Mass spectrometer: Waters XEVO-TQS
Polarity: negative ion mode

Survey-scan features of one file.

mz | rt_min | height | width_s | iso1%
221.636 | 7.05 | 5.7e6 | 16 | -
312.222 | 7.05 | 5.7e6 | 50 | -
257.999 | 7.05 | 5.2e6 | 13 | -
98.458 | 7.05 | 5.0e6 | 18 | -
221.508 | 7.05 | 5.0e6 | 13 | -
303.516 | 7.05 | 5.0e6 | 71 | -
390.961 | 7.05 | 4.9e6 | 34 | -
305.564 | 7.05 | 4.3e6 | 26 | -
223.301 | 7.05 | 4.2e6 | 45 | -
119.201 | 7.05 | 4.2e6 | 18 | -
314.398 | 7.05 | 4.1e6 | 47 | -
223.237 | 7.05 | 4.0e6 | 45 | -
278.549 | 7.05 | 3.7e6 | 16 | -
278.805 | 7.05 | 3.4e6 | 16 | -
278.613 | 7.05 | 3.3e6 | 16 | -
258.319 | 7.05 | 3.1e6 | 13 | -
74.000 | 7.05 | 3.0e6 | 16 | -
316.767 | 7.05 | 3.0e6 | 24 | -
118.753 | 7.05 | 2.7e6 | 16 | -
391.281 | 7.05 | 2.6e6 | 26 | -
223.172 | 7.05 | 2.6e6 | 24 | -
74.128 | 7.05 | 2.5e6 | 16 | -
314.975 | 7.05 | 2.3e6 | 18 | -
316.639 | 7.05 | 2.2e6 | 32 | -
316.447 | 7.05 | 2.1e6 | 13 | -
316.895 | 7.05 | 2.1e6 | 16 | -
295.321 | 7.05 | 1.9e6 | 18 | -
98.394 | 7.05 | 1.8e6 | 16 | -
99.290 | 7.09 | 9.9e6 | 18 | -
98.522 | 7.09 | 9.8e6 | 21 | -
215.106 | 7.09 | 8.7e6 | 69 | -
273.043 | 7.09 | 8.0e6 | 16 | -
272.851 | 7.09 | 7.5e6 | 8 | -
117.537 | 7.09 | 7.0e6 | 21 | -
118.305 | 7.09 | 6.9e6 | 21 | -
273.171 | 7.09 | 5.6e6 | 18 | -
312.734 | 7.09 | 4.9e6 | 61 | -
258.127 | 7.09 | 4.8e6 | 16 | -
118.881 | 7.09 | 4.2e6 | 21 | -
272.467 | 7.09 | 4.1e6 | 16 | -
312.926 | 7.09 | 3.9e6 | 66 | -
118.945 | 7.09 | 3.7e6 | 18 | -
119.265 | 7.09 | 3.6e6 | 24 | -
294.745 | 7.09 | 3.6e6 | 63 | -
278.741 | 7.09 | 3.3e6 | 16 | -
118.817 | 7.09 | 3.2e6 | 16 | -
119.073 | 7.09 | 3.1e6 | 18 | -
279.317 | 7.09 | 2.4e6 | 16 | -
214.786 | 7.13 | 1.3e7 | 66 | -
214.338 | 7.13 | 7.1e6 | 71 | -
294.617 | 7.13 | 4.3e6 | 21 | -
314.334 | 7.13 | 3.4e6 | 63 | -
138.985 | 7.13 | 3.1e6 | 16 | -
207.872 | 7.13 | 3.0e6 | 16 | -
138.921 | 7.13 | 2.4e6 | 16 | -
303.131 | 7.13 | 2.3e6 | 21 | -
199.037 | 7.13 | 2.3e6 | 16 | -
140.841 | 7.18 | 4.0e6 | 63 | -
140.969 | 7.18 | 3.0e6 | 18 | -
140.713 | 7.18 | 2.6e6 | 66 | -
213.249 | 7.18 | 1.4e6 | 16 | -
450.302 | 7.22 | 2.2e6 | 18 | -
311.133 | 7.27 | 9.9e6 | 18 | -
222.020 | 7.27 | 4.7e6 | 61 | -
325.537 | 7.27 | 1.6e6 | 42 | -
133.735 | 7.31 | 1.2e7 | 16 | -
289.304 | 7.31 | 1.2e7 | 13 | -
114.400 | 7.31 | 1.0e7 | 47 | -
207.616 | 7.31 | 4.1e6 | 32 | -
134.759 | 7.31 | 3.9e6 | 21 | -
134.567 | 7.31 | 2.2e6 | 40 | -
311.518 | 7.31 | 1.8e6 | 50 | -
134.311 | 7.35 | 1.4e7 | 13 | -
309.405 | 7.35 | 1.2e7 | 11 | -
310.685 | 7.35 | 1.2e7 | 16 | -
71.055 | 7.35 | 1.1e7 | 13 | -
309.469 | 7.35 | 1.1e7 | 11 | -
310.557 | 7.35 | 1.1e7 | 13 | -
310.429 | 7.35 | 1.1e7 | 13 | -
275.668 | 7.35 | 1.0e7 | 11 | -
70.863 | 7.35 | 9.9e6 | 13 | -
310.493 | 7.35 | 9.7e6 | 13 | -
311.005 | 7.35 | 9.3e6 | 16 | -
310.813 | 7.35 | 8.9e6 | 18 | -
310.365 | 7.35 | 8.5e6 | 11 | -
71.119 | 7.35 | 8.4e6 | 16 | -
134.951 | 7.35 | 8.3e6 | 16 | -
310.301 | 7.35 | 8.3e6 | 16 | -
308.317 | 7.35 | 8.3e6 | 11 | -
386.736 | 7.35 | 8.1e6 | 11 | -
70.671 | 7.35 | 8.0e6 | 13 | -
88.790 | 7.35 | 8.0e6 | 13 | -
89.110 | 7.35 | 8.0e6 | 13 | -
70.927 | 7.35 | 7.9e6 | 13 | -
71.183 | 7.35 | 7.9e6 | 13 | -
88.662 | 7.35 | 7.7e6 | 16 | -
70.991 | 7.35 | 7.5e6 | 13 | -
89.046 | 7.35 | 7.4e6 | 13 | -
70.799 | 7.35 | 7.3e6 | 13 | -
273.363 | 7.35 | 7.2e6 | 29 | -
